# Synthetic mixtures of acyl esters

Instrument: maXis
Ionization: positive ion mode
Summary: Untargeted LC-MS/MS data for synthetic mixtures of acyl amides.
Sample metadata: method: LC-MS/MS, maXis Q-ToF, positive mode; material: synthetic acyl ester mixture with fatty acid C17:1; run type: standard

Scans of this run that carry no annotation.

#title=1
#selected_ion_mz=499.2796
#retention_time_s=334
499.278 -- 22
497.268 -- 4
457.237 -- 7
367.232 -- 6
350.276 -- 5
349.271 -- 18
333.269 -- 5
332.266 -- 24
331.262 -- 100
249.226 -- 3
231.208 -- 9
225.072 -- 3
188.995 -- 3
181.082 -- 4
179.110 -- 3
165.130 -- 3
161.129 -- 3
157.120 -- 3
155.030 -- 21
153.053 -- 3
151.115 -- 3

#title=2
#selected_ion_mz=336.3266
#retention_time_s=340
336.326 -- 100
296.298 -- 3
277.138 -- 3
256.264 -- 9
238.213 -- 2
196.168 -- 5
182.156 -- 4
175.148 -- 2
168.136 -- 6
154.121 -- 5

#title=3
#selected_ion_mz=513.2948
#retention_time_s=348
513.300 -- 28
511.392 -- 5
477.323 -- 5
367.237 -- 6
363.286 -- 4
346.273 -- 3
345.275 -- 27
332.264 -- 27
331.262 -- 100
309.288 -- 4
309.117 -- 3
249.220 -- 10
231.212 -- 8
223.093 -- 5
211.133 -- 3
209.075 -- 6
197.076 -- 4
181.088 -- 3
179.141 -- 3
169.047 -- 22
165.168 -- 4
161.133 -- 4
155.030 -- 7
151.112 -- 3
147.117 -- 3

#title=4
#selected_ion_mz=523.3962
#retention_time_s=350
523.397 -- 100
521.380 -- 2
482.291 -- 2
481.280 -- 5
396.266 -- 2
295.123 -- 2
277.142 -- 2
261.151 -- 2
255.155 -- 1
244.134 -- 3
241.042 -- 2
237.108 -- 2
205.087 -- 2
193.080 -- 2
159.091 -- 2
149.132 -- 1

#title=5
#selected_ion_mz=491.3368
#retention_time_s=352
491.332 -- 25
489.349 -- 11
488.364 -- 9
389.240 -- 3
347.280 -- 5
346.282 -- 12
345.277 -- 100
310.282 -- 5
309.279 -- 46
267.157 -- 6
221.115 -- 4
209.079 -- 5
182.079 -- 12
170.051 -- 6
169.046 -- 27
163.074 -- 4
146.061 -- 4

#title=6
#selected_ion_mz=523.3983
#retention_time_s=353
523.396 -- 41
521.383 -- 36
521.302 -- 7
398.267 -- 8
396.266 -- 27
392.276 -- 31
360.284 -- 18
339.143 -- 10
333.277 -- 7
323.255 -- 14
309.274 -- 9
307.220 -- 9
290.212 -- 15
279.116 -- 7
265.218 -- 7
264.243 -- 9
255.122 -- 7
251.129 -- 9
248.209 -- 19
247.206 -- 100
237.108 -- 11
213.071 -- 32
207.098 -- 7
193.082 -- 10
179.070 -- 9

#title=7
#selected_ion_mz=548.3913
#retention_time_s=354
548.392 -- 100
546.411 -- 3
545.410 -- 5
507.348 -- 3
506.343 -- 10
477.343 -- 1
476.331 -- 4
475.325 -- 12
474.319 -- 44
474.237 -- 1
456.309 -- 2
434.280 -- 1
433.276 -- 7
432.272 -- 24
421.351 -- 2
420.344 -- 6
414.262 -- 1
406.299 -- 1
391.277 -- 1
378.299 -- 2
377.262 -- 2
372.255 -- 2
353.229 -- 1
347.274 -- 3
346.274 -- 7
331.258 -- 2
330.209 -- 1
304.224 -- 3
265.216 -- 1
181.081 -- 1

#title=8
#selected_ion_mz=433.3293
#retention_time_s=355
433.329 -- 100
325.203 -- 2
291.225 -- 5
260.707 -- 2
183.099 -- 2
165.090 -- 3

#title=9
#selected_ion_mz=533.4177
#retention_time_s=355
533.417 -- 100
531.387 -- 62
530.466 -- 4
473.365 -- 4
322.242 -- 11
321.241 -- 51
293.132 -- 3
265.141 -- 4
197.079 -- 4
195.099 -- 5

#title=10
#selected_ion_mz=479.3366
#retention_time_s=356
479.335 -- 5
334.281 -- 3
333.278 -- 12
286.294 -- 9
285.290 -- 74
269.266 -- 13
268.264 -- 100
267.278 -- 2
197.190 -- 7
169.047 -- 10
155.032 -- 2

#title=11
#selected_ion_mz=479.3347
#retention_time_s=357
477.357 -- 9
334.280 -- 6
333.278 -- 15
286.292 -- 8
285.290 -- 73
269.266 -- 22
268.263 -- 100
197.190 -- 9
170.048 -- 2
169.047 -- 20

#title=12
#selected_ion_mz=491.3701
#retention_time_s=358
491.371 -- 100
489.353 -- 12
488.367 -- 15
449.327 -- 7
313.212 -- 15

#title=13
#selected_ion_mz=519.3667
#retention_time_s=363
519.369 -- 100
517.378 -- 32
517.266 -- 2
517.237 -- 2
480.301 -- 2
479.299 -- 10
477.366 -- 4
435.312 -- 3
408.314 -- 4
407.314 -- 33
406.302 -- 6
405.298 -- 31
390.305 -- 2
389.306 -- 7
349.154 -- 2
345.277 -- 3
323.248 -- 2
321.241 -- 10
290.216 -- 4
269.137 -- 2
267.124 -- 2
263.125 -- 2
253.141 -- 5
251.125 -- 23
197.077 -- 2
195.097 -- 8
181.084 -- 2
163.070 -- 2

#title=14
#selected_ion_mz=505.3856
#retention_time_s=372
505.387 -- 100
503.358 -- 17
503.260 -- 4
469.340 -- 3
463.336 -- 3
351.324 -- 6
350.320 -- 5
327.223 -- 5
313.210 -- 4
237.144 -- 3
237.107 -- 5
209.079 -- 4
197.079 -- 5
195.098 -- 3
191.067 -- 4
181.084 -- 4

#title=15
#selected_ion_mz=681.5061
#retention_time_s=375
681.506 -- 100
431.279 -- 7
415.275 -- 4
414.267 -- 19
413.266 -- 75
357.269 -- 3
356.267 -- 3
355.261 -- 2

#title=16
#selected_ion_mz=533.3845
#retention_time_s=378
531.390 -- 100
431.391 -- 4
407.283 -- 4
363.137 -- 3
321.236 -- 6
305.211 -- 3
271.113 -- 3
269.143 -- 4
255.123 -- 4
251.128 -- 3
249.107 -- 3
247.168 -- 4
235.103 -- 3
209.111 -- 10
197.082 -- 9
195.098 -- 8
179.067 -- 3
153.125 -- 4

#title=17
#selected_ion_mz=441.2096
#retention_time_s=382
439.226 -- 54
325.163 -- 37
309.177 -- 36
296.154 -- 35
295.152 -- 47
255.124 -- 47
253.101 -- 42
237.150 -- 42
237.111 -- 100
221.115 -- 37
209.079 -- 67
197.072 -- 36
195.100 -- 72
193.082 -- 50
181.083 -- 51
179.107 -- 65
179.066 -- 44
164.079 -- 37
153.126 -- 48

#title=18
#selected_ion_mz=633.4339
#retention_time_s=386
633.434 -- 100
598.442 -- 1
521.372 -- 2
520.370 -- 10
519.365 -- 33
406.301 -- 2
405.298 -- 13
369.220 -- 1
366.195 -- 6
365.194 -- 21
252.128 -- 4
251.125 -- 26

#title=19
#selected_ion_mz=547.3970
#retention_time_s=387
547.398 -- 100
545.406 -- 81
544.428 -- 6
493.380 -- 8
488.380 -- 5
483.340 -- 5
433.324 -- 16
324.284 -- 5
298.345 -- 11
281.170 -- 33
279.156 -- 12
271.116 -- 8
193.083 -- 5

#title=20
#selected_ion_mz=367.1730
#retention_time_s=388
367.173 -- 33
365.187 -- 22
365.158 -- 34
307.152 -- 21
305.176 -- 21
305.135 -- 16
299.313 -- 23
298.311 -- 100
285.295 -- 20
284.293 -- 66
237.108 -- 47
221.113 -- 17
209.078 -- 19
195.098 -- 25
181.083 -- 29
179.067 -- 17

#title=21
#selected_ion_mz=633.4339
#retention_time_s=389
633.434 -- 100
631.514 -- 1
631.466 -- 2
599.448 -- 1
598.439 -- 1
557.488 -- 1
521.376 -- 1
520.369 -- 11
519.366 -- 32
489.391 -- 1
407.309 -- 1
406.302 -- 3
405.299 -- 17
369.183 -- 1
366.200 -- 4
365.194 -- 19
357.280 -- 1
356.269 -- 1
355.261 -- 16
329.153 -- 1
293.168 -- 1
261.183 -- 1
255.210 -- 1
254.200 -- 1
253.136 -- 1
252.130 -- 4
251.126 -- 23
247.170 -- 2
245.154 -- 2
213.165 -- 1
197.077 -- 1
193.083 -- 1
175.149 -- 1
171.115 -- 1
161.131 -- 1
145.101 -- 1

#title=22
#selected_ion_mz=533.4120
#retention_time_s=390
533.419 -- 22
531.387 -- 100
474.363 -- 3
435.309 -- 4
345.272 -- 3
307.216 -- 3
267.158 -- 6
265.182 -- 3
265.107 -- 3
237.111 -- 3
225.149 -- 5
209.078 -- 4
181.084 -- 3

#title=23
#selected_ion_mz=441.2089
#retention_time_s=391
439.272 -- 58
439.234 -- 43
309.136 -- 36
261.138 -- 39
255.121 -- 39
253.141 -- 34
251.123 -- 57
237.109 -- 84
235.129 -- 38
235.093 -- 36
223.095 -- 67
209.079 -- 33
197.075 -- 73
195.101 -- 47
194.085 -- 32
193.084 -- 39
181.084 -- 100
179.068 -- 40
153.126 -- 33

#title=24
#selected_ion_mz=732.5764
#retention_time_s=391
730.605 -- 19
729.605 -- 29
729.416 -- 3
475.381 -- 3
474.390 -- 2
376.211 -- 3
373.277 -- 7
357.273 -- 4
356.266 -- 23
355.263 -- 100
337.254 -- 7
332.217 -- 4
319.240 -- 5
311.145 -- 3
309.168 -- 3
309.137 -- 2
267.088 -- 2
263.134 -- 2
261.181 -- 4
259.174 -- 4
255.114 -- 3
245.154 -- 6
237.219 -- 3
237.113 -- 3
213.166 -- 3
209.119 -- 2
209.074 -- 2
207.137 -- 3
161.135 -- 2
153.052 -- 2
145.102 -- 2

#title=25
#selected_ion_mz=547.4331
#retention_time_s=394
545.458 -- 15
545.404 -- 100
545.262 -- 9
544.431 -- 8
507.370 -- 27
311.109 -- 7
307.187 -- 7
283.116 -- 8
209.076 -- 11
151.147 -- 9

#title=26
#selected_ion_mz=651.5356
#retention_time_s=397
649.450 -- 55
398.317 -- 28
397.310 -- 100
356.268 -- 24
355.264 -- 87
338.257 -- 13
337.252 -- 38
320.243 -- 9
319.245 -- 24
313.216 -- 9
299.196 -- 6
295.152 -- 8
289.216 -- 6
287.196 -- 6
273.185 -- 6
261.184 -- 6
246.160 -- 7
245.153 -- 64
235.164 -- 6
227.176 -- 9
227.145 -- 12
225.160 -- 6
223.089 -- 10
221.151 -- 9
213.166 -- 10
211.146 -- 17
209.132 -- 13
207.137 -- 6
201.163 -- 8
199.147 -- 8
193.083 -- 6
185.132 -- 13
181.084 -- 9
163.073 -- 9
159.118 -- 9
145.100 -- 11

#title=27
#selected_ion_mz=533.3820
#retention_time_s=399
533.381 -- 100
531.387 -- 13
407.309 -- 1
406.303 -- 3
405.298 -- 8
267.147 -- 1
266.145 -- 3
265.141 -- 26
263.236 -- 1
245.226 -- 1
237.220 -- 1
219.214 -- 1
189.163 -- 1
167.142 -- 1
153.124 -- 1
149.131 -- 1
147.118 -- 1

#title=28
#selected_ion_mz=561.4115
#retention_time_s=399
561.409 -- 100
559.435 -- 3
559.389 -- 4
559.286 -- 2
448.349 -- 5
447.339 -- 13
311.186 -- 2
293.173 -- 12
209.082 -- 3
181.087 -- 2

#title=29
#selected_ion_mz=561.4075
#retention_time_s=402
559.436 -- 100
559.390 -- 71
559.309 -- 37
558.457 -- 32
529.426 -- 31
461.362 -- 39
295.186 -- 48
291.230 -- 30
235.130 -- 32
223.092 -- 32
221.113 -- 35
193.082 -- 64
179.066 -- 49

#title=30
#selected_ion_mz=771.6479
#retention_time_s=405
771.645 -- 100
769.627 -- 5
769.582 -- 2
769.360 -- 1
734.475 -- 4
559.477 -- 3
519.428 -- 2
518.425 -- 12
517.421 -- 26
385.189 -- 1
325.164 -- 1
318.245 -- 2
307.152 -- 2
253.113 -- 1
197.078 -- 1
195.104 -- 2
181.084 -- 2
153.053 -- 1
